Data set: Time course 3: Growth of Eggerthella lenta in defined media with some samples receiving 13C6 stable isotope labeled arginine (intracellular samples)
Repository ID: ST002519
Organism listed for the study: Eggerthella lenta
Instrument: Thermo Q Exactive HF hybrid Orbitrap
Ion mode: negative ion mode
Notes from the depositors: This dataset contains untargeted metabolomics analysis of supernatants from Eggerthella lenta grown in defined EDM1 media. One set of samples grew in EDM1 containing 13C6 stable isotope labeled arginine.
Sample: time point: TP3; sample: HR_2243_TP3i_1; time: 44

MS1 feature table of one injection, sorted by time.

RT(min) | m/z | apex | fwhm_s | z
6.70 | 197.7560 | 5.7e5 | 8 | -
6.70 | 163.8470 | 5.0e5 | 7 | -
6.70 | 195.7632 | 4.7e5 | 7 | -
6.70 | 199.7522 | 2.6e5 | 8 | -
6.71 | 100.9337 | 8.0e5 | 4 | -
6.73 | 115.9208 | 1.2e6 | 5 | -
6.73 | 413.6503 | 4.2e5 | 4 | -
6.73 | 118.0510 | 2.4e5 | 19 | -
6.74 | 91.0038 | 3.0e6 | 6 | -
6.74 | 215.8686 | 5.3e5 | 8 | -
6.74 | 161.8499 | 5.0e5 | 8 | -
6.74 | 441.6816 | 3.7e5 | 4 | -
6.74 | 203.8445 | 3.5e5 | 8 | -
6.74 | 411.6533 | 3.3e5 | 4 | -
6.74 | 216.8538 | 2.5e5 | 5 | -
6.74 | 415.6473 | 2.4e5 | 4 | -
6.74 | 117.9287 | 2.4e5 | 8 | -
6.74 | 130.0510 | 2.2e5 | 23 | -
6.75 | 165.8945 | 2.8e5 | 8 | -
6.75 | 443.6787 | 2.7e5 | 3 | -
6.75 | 297.7334 | 2.2e5 | 4 | -
6.75 | 116.9209 | 2.7e5 | 3 | -
6.76 | 116.9286 | 2.0e6 | 9 | -
6.76 | 163.8975 | 9.9e5 | 8 | -
6.76 | 217.8656 | 3.3e5 | 8 | -
6.76 | 265.8511 | 3.1e5 | 3 | -
6.76 | 99.9258 | 2.7e5 | 4 | -
6.78 | 134.8947 | 2.5e6 | 11 | -
6.78 | 136.8917 | 7.4e5 | 3 | -
6.78 | 299.8663 | 4.5e5 | 3 | -
6.78 | 297.8693 | 4.1e5 | 3 | -
6.78 | 261.8926 | 3.8e5 | 3 | -
6.78 | 135.8948 | 2.7e5 | 3 | -
6.78 | 263.8896 | 2.5e5 | 3 | -
6.78 | 213.8799 | 2.4e5 | 4 | -
6.78 | 61.9883 | 2.3e5 | 8 | -
6.79 | 115.9208 | 8.3e6 | 4 | -
6.79 | 100.9337 | 5.7e6 | 3 | -
6.79 | 144.9235 | 5.0e6 | 4 | 1
6.79 | 116.9209 | 9.7e5 | 3 | 1
